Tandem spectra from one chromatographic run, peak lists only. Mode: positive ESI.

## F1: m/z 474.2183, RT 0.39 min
• 86.0965;31
• 87.1005;3
• 116.0329;4
• 132.1016;100
• 133.0601;21
• 133.1032;7
• 134.0463;10
• 145.0488;3
• 177.0504;4
• 381.2111;3

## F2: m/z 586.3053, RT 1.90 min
• 118.0865;15
• 177.0530;14
• 290.1479;6
• 307.1773;10
• 308.1802;5
• 469.2307;100
• 470.2311;25

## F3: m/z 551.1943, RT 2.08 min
• 161.0559;4
• 287.1387;4
• 327.1388;5
• 389.1406;100
• 390.1453;15
• 551.1906;19

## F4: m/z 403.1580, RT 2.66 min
• 279.0755;6
• 297.0849;6
• 333.0695;7
• 335.0958;19
• 403.1570;100

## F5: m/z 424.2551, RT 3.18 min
• 114.1024;5
• 118.0860;23
• 177.0536;67
• 217.0833;7
• 245.0803;24
• 246.0829;7
• 263.0894;11
• 290.1511;9
• 307.1760;100
• 308.1790;21

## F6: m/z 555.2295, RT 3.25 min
• 114.1021;7
• 177.0540;100
• 178.0586;10
• 248.1289;5
• 290.1492;11
• 307.1766;50
• 308.1805;10
• 511.2395;47
• 512.2427;12
• 555.2282;40

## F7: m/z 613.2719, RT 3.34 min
• 131.1286;3
• 177.0539;43
• 178.0574;4
• 290.1478;7
• 307.1765;16
• 308.1794;3
• 551.2714;15
• 552.2739;3
• 599.1393;8
• 613.2719;100

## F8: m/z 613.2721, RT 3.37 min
• 127.0377;4
• 131.1257;2
• 177.0538;26
• 178.0581;2
• 287.0535;5
• 290.1499;5
• 307.1753;6
• 551.2708;9
• 552.2752;3
• 613.2712;100

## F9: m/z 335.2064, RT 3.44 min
• 117.0368;5
• 145.0268;24
• 146.0318;6
• 177.0542;100
• 178.0583;5
• 207.0628;8
• 248.1248;15
• 249.1329;4
• 290.1508;4
• 335.2114;8

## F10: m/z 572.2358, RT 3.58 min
• 103.0407;6
• 127.0365;10
• 145.0265;5
• 145.0473;5
• 171.1377;5
• 177.0539;100
• 178.0584;17
• 245.0749;4
• 266.1391;9
• 267.1421;4

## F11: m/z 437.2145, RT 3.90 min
• 257.1504;7
• 273.0738;3
• 435.2083;5
• 437.2149;100

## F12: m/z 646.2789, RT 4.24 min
• 109.0273;19
• 127.0382;87
• 145.0493;24
• 177.1267;40
• 187.0610;19
• 213.0384;23
• 231.0496;32
• 235.1680;100
• 236.1721;21
• 253.1788;19

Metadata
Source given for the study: food metagenome
Instrument: maXis
Method: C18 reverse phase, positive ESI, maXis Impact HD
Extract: ethanol-water
Material: food
Data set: GFOP - Food - Plate1-26;28
Accession: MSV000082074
